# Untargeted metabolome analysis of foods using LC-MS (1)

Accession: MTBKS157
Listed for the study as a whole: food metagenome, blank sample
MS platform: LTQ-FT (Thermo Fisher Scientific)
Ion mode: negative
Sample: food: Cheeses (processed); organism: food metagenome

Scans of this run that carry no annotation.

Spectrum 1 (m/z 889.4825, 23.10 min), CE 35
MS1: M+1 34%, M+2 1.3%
(859.535,1.000), (871.523,0.281), (330.226,0.037)

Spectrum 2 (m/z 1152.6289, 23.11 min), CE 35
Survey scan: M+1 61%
(1134.615,1.000), (628.457,0.350), (677.454,0.322), (805.483,0.261), (491.427,0.254), (796.335,0.210), (611.347,0.200), (918.713,0.168), (540.422,0.157), (1015.750,0.140), (900.602,0.134), (997.805,0.092), (523.390,0.089), (756.552,0.083), (394.428,0.075), (619.459,0.067), (363.378,0.063), (1091.660,0.062)

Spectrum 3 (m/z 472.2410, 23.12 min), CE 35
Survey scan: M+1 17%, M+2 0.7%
(454.281,1.000), (455.283,0.736), (357.305,0.365), (339.297,0.265), (340.326,0.196), (358.286,0.186), (456.251,0.071), (437.262,0.055), (436.260,0.053), (341.276,0.044)

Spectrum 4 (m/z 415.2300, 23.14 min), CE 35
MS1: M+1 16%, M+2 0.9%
(241.157,1.000), (284.127,0.618), (397.261,0.498), (398.234,0.196), (380.204,0.097), (385.327,0.080), (127.980,0.060), (300.301,0.052), (197.199,0.037)

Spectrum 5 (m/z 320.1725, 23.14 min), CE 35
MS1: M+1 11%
(303.240,1.000), (304.207,0.517), (278.248,0.259), (164.037,0.234), (279.209,0.125), (165.051,0.063)

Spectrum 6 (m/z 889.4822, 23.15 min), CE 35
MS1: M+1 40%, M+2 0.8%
(859.477,1.000), (871.572,0.247), (330.083,0.035)

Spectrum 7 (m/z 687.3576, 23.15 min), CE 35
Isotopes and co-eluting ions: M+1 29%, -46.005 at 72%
(643.538,1.000), (642.635,0.553), (669.364,0.458), (677.898,0.402), (668.531,0.366), (395.462,0.310), (589.314,0.280), (581.285,0.249), (641.246,0.246), (357.279,0.225), (625.351,0.220), (321.148,0.183), (598.596,0.179), (667.493,0.169), (528.677,0.164), (666.725,0.138), (637.791,0.132), (597.534,0.126)

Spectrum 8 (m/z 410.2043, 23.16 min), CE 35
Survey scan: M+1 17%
(320.253,1.000), (339.325,0.428), (374.187,0.321), (391.292,0.175), (392.281,0.166), (263.221,0.112), (264.249,0.084), (357.101,0.082), (393.240,0.077), (254.082,0.063), (282.333,0.055), (297.136,0.040), (198.134,0.040), (127.054,0.039), (379.466,0.035)

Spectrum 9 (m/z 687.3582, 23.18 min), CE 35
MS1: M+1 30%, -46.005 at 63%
(669.393,1.000), (642.428,0.999), (643.406,0.600), (608.452,0.432), (558.376,0.360), (320.348,0.353), (321.228,0.325), (598.386,0.314), (624.275,0.255), (609.198,0.209), (322.239,0.200), (677.970,0.175), (656.229,0.158), (651.413,0.117), (537.614,0.112), (573.538,0.106), (376.929,0.091), (541.377,0.083)

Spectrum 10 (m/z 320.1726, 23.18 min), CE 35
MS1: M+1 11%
(303.221,1.000), (304.219,0.554), (164.049,0.241), (278.235,0.239), (279.234,0.110), (165.154,0.070)

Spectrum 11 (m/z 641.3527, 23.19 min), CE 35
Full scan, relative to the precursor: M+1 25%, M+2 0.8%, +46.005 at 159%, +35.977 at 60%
(320.206,1.000), (591.977,0.230), (303.218,0.047), (543.088,0.030)

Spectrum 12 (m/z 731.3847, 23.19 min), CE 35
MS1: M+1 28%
(409.272,1.000), (615.319,0.952), (641.385,0.429), (712.442,0.355), (614.272,0.315), (616.373,0.313), (713.492,0.281), (320.372,0.253), (410.166,0.236), (640.769,0.227), (695.368,0.144), (700.557,0.110), (572.471,0.088), (407.291,0.075), (571.241,0.071), (388.383,0.065), (486.430,0.063), (408.227,0.055)

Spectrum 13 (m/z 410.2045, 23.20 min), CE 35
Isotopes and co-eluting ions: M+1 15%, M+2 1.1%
(320.280,1.000), (374.140,0.425), (339.300,0.178), (392.301,0.117), (391.229,0.085), (262.974,0.046), (380.313,0.035), (254.032,0.031)

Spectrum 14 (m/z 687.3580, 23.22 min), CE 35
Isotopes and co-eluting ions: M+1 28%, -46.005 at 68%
(642.305,1.000), (643.651,0.656), (641.239,0.440), (365.294,0.420), (669.415,0.379), (598.140,0.371), (320.176,0.355), (639.564,0.334), (556.842,0.320), (536.839,0.317), (364.233,0.297), (330.204,0.252), (607.397,0.191), (483.549,0.166), (445.472,0.165), (541.282,0.160), (668.607,0.156), (439.075,0.152)

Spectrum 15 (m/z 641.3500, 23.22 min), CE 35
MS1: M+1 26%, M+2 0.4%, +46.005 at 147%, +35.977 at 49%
(320.208,1.000), (591.805,0.089), (592.515,0.060), (303.255,0.054)

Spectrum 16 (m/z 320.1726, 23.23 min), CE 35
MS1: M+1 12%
(303.207,1.000), (304.224,0.416), (164.099,0.237), (278.216,0.237), (279.241,0.097), (165.124,0.049)

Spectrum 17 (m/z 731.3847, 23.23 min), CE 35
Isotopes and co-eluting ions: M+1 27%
(615.312,1.000), (641.113,0.805), (712.436,0.618), (320.272,0.574), (409.271,0.510), (614.306,0.419), (410.262,0.364), (695.405,0.312), (616.348,0.216), (633.292,0.134), (713.415,0.123), (424.331,0.113), (694.523,0.108), (686.347,0.094), (408.081,0.078), (407.280,0.069), (668.292,0.054), (473.342,0.052)

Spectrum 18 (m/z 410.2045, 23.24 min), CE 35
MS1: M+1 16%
(320.219,1.000), (374.158,0.378), (339.363,0.327), (392.436,0.074), (364.347,0.055), (321.268,0.052), (254.058,0.046), (357.253,0.045), (127.019,0.035), (264.141,0.033)

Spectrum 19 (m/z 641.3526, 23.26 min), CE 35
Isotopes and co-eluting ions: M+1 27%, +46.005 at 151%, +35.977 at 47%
(320.244,1.000), (591.968,0.096), (303.281,0.043)

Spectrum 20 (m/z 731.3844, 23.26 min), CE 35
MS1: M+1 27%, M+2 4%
(615.306,1.000), (712.395,0.574), (409.347,0.571), (320.257,0.452), (640.953,0.326), (616.289,0.297), (713.434,0.289), (695.194,0.216), (410.258,0.209), (486.218,0.142), (614.338,0.105), (695.982,0.101), (613.508,0.084), (385.180,0.071), (407.211,0.056), (378.258,0.054), (470.028,0.054), (697.485,0.049)

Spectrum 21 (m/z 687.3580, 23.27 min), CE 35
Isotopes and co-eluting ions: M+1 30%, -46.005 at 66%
(670.451,1.000), (644.489,0.713), (643.427,0.587), (609.553,0.260), (587.506,0.251), (542.363,0.229), (626.439,0.189), (426.827,0.177), (669.478,0.161), (599.485,0.120), (555.318,0.108), (578.964,0.100), (456.394,0.099), (607.103,0.095), (367.171,0.094), (557.363,0.087), (608.205,0.078), (652.544,0.078)

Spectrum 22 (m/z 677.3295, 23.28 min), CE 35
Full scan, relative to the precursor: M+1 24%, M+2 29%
(641.039,1.000), (320.220,0.323), (355.441,0.032)

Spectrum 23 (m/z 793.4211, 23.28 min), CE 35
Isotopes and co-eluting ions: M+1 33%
(472.321,1.000), (631.429,0.041), (774.566,0.036), (339.404,0.031)

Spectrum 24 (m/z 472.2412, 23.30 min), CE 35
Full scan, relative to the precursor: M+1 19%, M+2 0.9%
(454.287,1.000), (357.261,0.393), (339.266,0.267), (455.273,0.107), (340.335,0.069), (436.256,0.061)

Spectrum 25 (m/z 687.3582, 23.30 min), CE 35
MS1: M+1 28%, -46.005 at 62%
(670.428,1.000), (643.587,0.415), (467.265,0.219), (607.442,0.202), (644.299,0.171), (669.321,0.154), (427.455,0.144), (658.450,0.142), (654.933,0.132), (652.065,0.129), (557.858,0.124), (345.274,0.117), (587.702,0.112), (456.401,0.107), (626.235,0.104), (366.373,0.102), (559.601,0.087), (493.412,0.083)

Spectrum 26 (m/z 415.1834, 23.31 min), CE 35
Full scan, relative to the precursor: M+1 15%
(397.231,1.000), (398.234,0.885), (380.208,0.490), (385.228,0.458), (300.230,0.370), (328.262,0.176), (241.216,0.150), (201.145,0.127), (336.317,0.105), (350.275,0.095), (367.248,0.089), (284.329,0.081), (368.276,0.080), (353.215,0.062), (309.218,0.048), (195.170,0.047), (213.043,0.039)

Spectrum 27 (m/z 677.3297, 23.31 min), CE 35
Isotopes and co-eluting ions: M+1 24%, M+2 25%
(641.070,1.000), (320.317,0.271), (356.014,0.054)

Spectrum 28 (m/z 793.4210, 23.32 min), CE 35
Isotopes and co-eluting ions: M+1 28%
(472.291,1.000), (454.316,0.070)

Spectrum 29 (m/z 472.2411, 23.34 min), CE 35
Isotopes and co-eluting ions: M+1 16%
(454.271,1.000), (357.281,0.365), (339.314,0.306), (455.278,0.119), (340.326,0.087), (436.254,0.060)

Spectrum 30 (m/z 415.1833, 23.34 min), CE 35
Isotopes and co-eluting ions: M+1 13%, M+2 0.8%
(397.225,1.000), (398.220,0.848), (380.256,0.478), (385.272,0.443), (300.278,0.250), (328.195,0.175), (201.185,0.103), (336.297,0.101), (368.321,0.086), (350.229,0.082), (367.255,0.079), (241.180,0.072), (353.312,0.067), (309.251,0.053), (284.234,0.053), (195.188,0.050), (270.236,0.033), (213.203,0.030)

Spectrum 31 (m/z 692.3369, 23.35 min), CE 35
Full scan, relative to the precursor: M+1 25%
(674.404,1.000), (431.278,0.083), (656.344,0.037)

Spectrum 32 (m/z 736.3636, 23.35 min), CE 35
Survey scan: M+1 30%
(415.345,1.000)

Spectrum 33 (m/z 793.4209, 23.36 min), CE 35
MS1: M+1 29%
(472.321,1.000), (454.399,0.060), (357.218,0.038)

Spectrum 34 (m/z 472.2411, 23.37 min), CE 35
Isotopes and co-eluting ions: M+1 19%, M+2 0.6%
(454.270,1.000), (357.271,0.364), (339.244,0.302), (455.295,0.118), (340.233,0.079), (436.378,0.062)

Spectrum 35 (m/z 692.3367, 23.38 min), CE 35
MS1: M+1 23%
(674.366,1.000), (431.362,0.090), (656.489,0.038)

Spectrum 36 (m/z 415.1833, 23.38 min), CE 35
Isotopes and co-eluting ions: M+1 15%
(397.222,1.000), (398.230,0.832), (380.164,0.544), (385.227,0.422), (300.273,0.336), (328.211,0.230), (336.281,0.111), (201.167,0.108), (350.257,0.098), (367.210,0.095), (368.236,0.089), (241.151,0.063), (309.199,0.062), (353.195,0.056), (195.170,0.050), (270.218,0.039), (213.218,0.038), (284.248,0.035)

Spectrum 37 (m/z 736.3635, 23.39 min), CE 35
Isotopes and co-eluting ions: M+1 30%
(415.340,1.000)

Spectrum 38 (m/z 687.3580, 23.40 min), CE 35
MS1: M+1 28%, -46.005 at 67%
(456.302,1.000), (670.467,0.790), (669.657,0.483), (426.334,0.392), (607.283,0.231), (671.605,0.223), (643.158,0.193), (457.203,0.187), (626.455,0.172), (657.309,0.167), (644.488,0.160), (652.357,0.151), (639.450,0.105), (474.144,0.100), (554.196,0.098), (467.354,0.097), (223.165,0.096), (542.219,0.085)

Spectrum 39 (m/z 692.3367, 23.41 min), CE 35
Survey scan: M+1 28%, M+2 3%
(674.356,1.000), (431.338,0.085), (656.380,0.041)

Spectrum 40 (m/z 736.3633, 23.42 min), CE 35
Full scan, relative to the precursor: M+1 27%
(415.358,1.000)

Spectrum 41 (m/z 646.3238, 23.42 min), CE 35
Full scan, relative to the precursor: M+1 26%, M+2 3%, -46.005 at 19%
(517.361,1.000), (257.211,0.059)

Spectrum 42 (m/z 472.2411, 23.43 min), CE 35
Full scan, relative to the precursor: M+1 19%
(454.336,1.000), (455.257,0.385), (357.357,0.354), (339.381,0.241), (340.368,0.129), (358.345,0.096), (436.305,0.053), (456.287,0.033)

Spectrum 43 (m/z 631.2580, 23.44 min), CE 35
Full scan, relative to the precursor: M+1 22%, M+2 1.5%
(613.296,1.000), (595.337,0.140), (467.316,0.049), (369.302,0.037)

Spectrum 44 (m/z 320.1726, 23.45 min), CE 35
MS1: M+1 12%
(303.183,1.000), (278.258,0.231), (164.055,0.195)

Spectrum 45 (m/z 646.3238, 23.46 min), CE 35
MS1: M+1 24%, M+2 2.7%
(517.370,1.000), (257.283,0.052)

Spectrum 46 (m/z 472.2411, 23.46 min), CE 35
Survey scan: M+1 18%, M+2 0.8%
(454.315,1.000), (455.272,0.488), (357.340,0.337), (339.397,0.248), (340.359,0.138), (358.311,0.127), (436.298,0.050), (456.295,0.043)

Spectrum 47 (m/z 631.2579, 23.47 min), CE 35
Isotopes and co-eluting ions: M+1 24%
(613.273,1.000), (595.271,0.160), (467.343,0.048), (369.270,0.043)

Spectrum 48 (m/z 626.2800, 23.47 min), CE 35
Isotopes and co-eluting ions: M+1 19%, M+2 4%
(608.319,1.000), (564.334,0.508), (582.400,0.399), (497.305,0.379), (435.287,0.226), (479.296,0.212), (453.361,0.106)

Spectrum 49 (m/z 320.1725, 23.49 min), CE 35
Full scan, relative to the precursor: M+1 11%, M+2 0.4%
(303.260,1.000), (278.170,0.243), (164.040,0.207)

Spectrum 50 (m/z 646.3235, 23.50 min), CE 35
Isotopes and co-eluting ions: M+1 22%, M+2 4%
(517.378,1.000), (257.206,0.053)

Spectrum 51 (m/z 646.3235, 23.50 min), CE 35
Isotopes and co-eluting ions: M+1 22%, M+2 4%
(517.405,1.000), (518.372,0.438), (257.247,0.052)

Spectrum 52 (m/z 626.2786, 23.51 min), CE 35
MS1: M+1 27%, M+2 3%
(608.434,1.000), (564.342,0.495), (582.411,0.427), (497.389,0.422), (435.296,0.302), (479.248,0.238), (453.274,0.089), (607.819,0.055)

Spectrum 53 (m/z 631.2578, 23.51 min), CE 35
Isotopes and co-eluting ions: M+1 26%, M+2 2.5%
(613.308,1.000), (595.362,0.176), (467.337,0.066), (369.254,0.050)

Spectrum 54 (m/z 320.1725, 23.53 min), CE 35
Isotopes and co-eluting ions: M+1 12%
(303.158,1.000), (278.184,0.257), (164.004,0.198)

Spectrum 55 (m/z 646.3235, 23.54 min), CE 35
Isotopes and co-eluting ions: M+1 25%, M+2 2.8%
(517.371,1.000), (518.426,0.327), (257.217,0.051)

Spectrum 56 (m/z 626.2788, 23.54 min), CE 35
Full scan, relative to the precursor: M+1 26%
(608.407,1.000), (564.378,0.506), (582.355,0.444), (497.314,0.409), (435.388,0.258), (479.316,0.188), (453.327,0.094)

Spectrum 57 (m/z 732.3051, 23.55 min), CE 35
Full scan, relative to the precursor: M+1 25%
(714.371,1.000), (713.446,0.111), (467.275,0.100), (696.342,0.051), (369.236,0.046)

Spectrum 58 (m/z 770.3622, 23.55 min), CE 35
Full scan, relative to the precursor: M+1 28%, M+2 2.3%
(752.441,1.000), (740.509,0.214), (728.402,0.172), (722.454,0.135), (753.520,0.130), (735.500,0.086), (603.503,0.060), (641.486,0.054), (710.490,0.047), (591.305,0.040), (534.373,0.035), (734.393,0.030), (552.502,0.030)

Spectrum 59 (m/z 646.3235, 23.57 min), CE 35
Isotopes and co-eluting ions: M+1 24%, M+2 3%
(517.391,1.000), (518.374,0.461), (257.240,0.066), (241.083,0.033)

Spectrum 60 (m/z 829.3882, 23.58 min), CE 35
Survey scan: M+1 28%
(785.532,1.000), (630.404,0.614), (812.526,0.601), (811.403,0.597), (613.366,0.538), (454.368,0.465), (670.469,0.361), (502.334,0.307), (714.356,0.306), (794.449,0.304), (356.258,0.280), (471.389,0.225), (472.456,0.214), (410.460,0.195), (767.500,0.178), (622.368,0.176), (768.454,0.135), (601.476,0.128)

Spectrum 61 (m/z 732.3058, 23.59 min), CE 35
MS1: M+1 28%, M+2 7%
(714.334,1.000), (713.596,0.138), (467.321,0.099), (696.412,0.056), (369.292,0.051), (687.396,0.038)

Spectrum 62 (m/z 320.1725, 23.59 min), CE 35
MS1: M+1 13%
(304.221,1.000), (279.209,0.250), (163.941,0.137), (278.251,0.060), (164.944,0.034)

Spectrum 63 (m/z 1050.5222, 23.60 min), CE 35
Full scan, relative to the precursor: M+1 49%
(1032.520,1.000), (651.459,0.704), (1020.471,0.467), (988.573,0.419), (526.277,0.206), (848.473,0.200), (963.527,0.193), (749.502,0.165), (804.540,0.135), (415.299,0.121), (505.237,0.078), (672.449,0.076), (1002.557,0.069), (398.214,0.069), (783.524,0.066), (945.590,0.066), (1014.507,0.065), (731.490,0.062)

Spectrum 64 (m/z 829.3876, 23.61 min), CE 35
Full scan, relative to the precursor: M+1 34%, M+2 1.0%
(630.455,1.000), (811.453,0.819), (812.458,0.756), (785.516,0.715), (613.379,0.594), (794.416,0.402), (356.218,0.401), (454.438,0.399), (670.482,0.377), (472.395,0.364), (502.385,0.349), (471.303,0.313), (714.427,0.272), (410.417,0.213), (767.480,0.204), (601.372,0.191), (374.316,0.170), (344.240,0.162)

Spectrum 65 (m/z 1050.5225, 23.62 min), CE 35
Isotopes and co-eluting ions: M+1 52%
(1032.493,1.000), (651.450,0.622), (988.598,0.417), (1020.589,0.406), (526.354,0.214), (963.539,0.212), (848.423,0.185), (749.448,0.184), (783.559,0.089), (804.464,0.088), (672.495,0.077), (1002.448,0.076), (1014.509,0.076), (415.269,0.072), (505.432,0.063), (945.601,0.059), (903.447,0.043), (508.275,0.040)

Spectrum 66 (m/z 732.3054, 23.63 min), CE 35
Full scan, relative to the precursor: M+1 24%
(714.278,1.000), (467.323,0.095), (369.288,0.057), (696.316,0.041)

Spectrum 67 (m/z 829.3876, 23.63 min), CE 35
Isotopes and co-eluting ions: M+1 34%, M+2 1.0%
(812.435,1.000), (630.419,0.809), (811.380,0.722), (613.411,0.617), (785.455,0.512), (454.262,0.485), (714.309,0.413), (670.461,0.378), (356.212,0.342), (502.376,0.331), (471.380,0.319), (472.425,0.297), (813.526,0.291), (794.424,0.257), (786.539,0.213), (631.510,0.197), (767.435,0.177), (612.758,0.164)

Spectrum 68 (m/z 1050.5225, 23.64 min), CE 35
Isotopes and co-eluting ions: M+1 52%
(1033.521,1.000), (1032.577,0.983), (651.452,0.847), (1021.638,0.419), (989.602,0.415), (1020.650,0.402), (988.638,0.348), (526.257,0.335), (652.563,0.330), (749.480,0.196), (964.612,0.195), (848.388,0.172), (963.529,0.156), (415.275,0.120), (849.529,0.117), (1015.714,0.115), (1002.505,0.111), (804.613,0.106)

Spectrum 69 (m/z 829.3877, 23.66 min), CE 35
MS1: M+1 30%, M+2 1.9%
(630.475,1.000), (812.418,0.784), (811.436,0.662), (613.394,0.658), (785.440,0.457), (454.381,0.444), (714.556,0.426), (356.307,0.409), (502.423,0.394), (670.511,0.346), (472.390,0.324), (767.558,0.305), (794.529,0.300), (471.333,0.255), (410.428,0.248), (622.500,0.174), (612.577,0.149), (713.953,0.136)

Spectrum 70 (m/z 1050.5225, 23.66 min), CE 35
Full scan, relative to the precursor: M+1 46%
(1032.537,1.000), (651.415,0.621), (1020.654,0.462), (988.569,0.404), (526.402,0.210), (963.586,0.206), (749.410,0.188), (848.470,0.176), (804.575,0.130), (415.372,0.082), (505.512,0.078), (945.536,0.066), (1014.553,0.054), (633.507,0.052), (661.589,0.050), (970.619,0.049), (783.550,0.046), (508.180,0.034)

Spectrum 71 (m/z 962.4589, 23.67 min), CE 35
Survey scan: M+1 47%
(944.467,1.000), (918.680,0.607), (684.392,0.413), (945.505,0.266), (932.518,0.198), (702.501,0.183), (914.461,0.134), (539.388,0.125), (666.384,0.120), (847.454,0.110), (636.392,0.095), (926.534,0.081), (654.319,0.075), (830.451,0.053), (569.368,0.033)

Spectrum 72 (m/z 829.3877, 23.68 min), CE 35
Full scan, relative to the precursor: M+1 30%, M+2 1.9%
(812.489,1.000), (630.400,0.883), (811.426,0.848), (613.408,0.588), (356.235,0.388), (714.396,0.380), (785.390,0.350), (471.356,0.313), (670.377,0.287), (794.434,0.287), (454.407,0.271), (472.424,0.256), (502.299,0.254), (813.456,0.250), (631.443,0.205), (410.452,0.176), (795.402,0.166), (614.450,0.153)

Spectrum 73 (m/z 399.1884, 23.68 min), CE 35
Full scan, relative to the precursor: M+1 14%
(270.148,1.000), (213.182,0.306), (128.004,0.233), (185.101,0.195), (252.198,0.033)

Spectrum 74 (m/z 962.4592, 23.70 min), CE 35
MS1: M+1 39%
(944.471,1.000), (918.565,0.842), (684.445,0.478), (945.599,0.265), (932.455,0.165), (702.402,0.155), (666.428,0.140), (914.487,0.132), (539.445,0.122), (636.414,0.118), (847.575,0.101), (926.510,0.071), (654.427,0.058), (830.414,0.050), (569.408,0.038), (786.492,0.032), (927.443,0.030)
